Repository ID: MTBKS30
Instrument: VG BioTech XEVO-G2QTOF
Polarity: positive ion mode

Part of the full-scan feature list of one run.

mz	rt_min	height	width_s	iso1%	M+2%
97.966	0.53	4.0e1	5	-	-
84.044	0.89	8.9e2	4	-	-
130.049	0.89	6.8e2	2	-	-
148.059	0.89	4.7e2	4	-	-
102.055	0.89	3.5e2	4	-	-
116.019	1.01	4.6e1	3	-	-
233.046	1.01	4.0e1	4	-	-
84.044	1.03	6.6e1	4	-	-
179.038	1.07	5.0e1	2	-	-
179.048	1.14	1.7e2	5	-	-
162.021	1.14	6.5e1	2	-	-
308.104	1.15	5.8e1	2	-	-
179.052	1.18	5.4e1	4	-	-
162.021	1.22	6.2e1	5	-	-
116.017	1.36	1.2e2	7	-	-
76.020	1.39	1.2e2	4	-	-
144.012	1.39	1.1e2	3	-	-
144.007	1.39	8.0e1	4	-	-
308.091	1.40	6.9e2	7	-	-
162.021	1.40	2.9e2	6	-	-
84.043	1.40	1.6e2	3	-	-
179.049	1.40	5.0e2	7	-	-
142.033	1.40	4.5e1	4	-	-
162.025	1.41	3.1e2	2	-	-
130.051	1.42	8.7e1	9	-	-
76.023	1.42	8.3e1	3	-	-
142.029	1.42	5.7e1	3	-	-
111.008	1.50	6.3e1	4	-	-
68.997	1.51	7.4e1	5	-	-
68.998	1.64	3.5e1	3	-	-
132.097	1.84	6.6e1	3	-	-
132.103	1.87	1.2e2	3	-	-
119.052	2.05	5.0e1	2	-	-
145.023	2.20	6.1e1	3	-	-
251.139	2.21	3.4e2	1	-	-
163.040	2.22	3.8e2	2	-	-
163.034	2.22	2.4e2	2	-	-
89.106	2.22	1.1e2	2	-	-
72.081	2.23	5.6e1	3	-	-
166.085	2.29	3.1e2	3	17	-
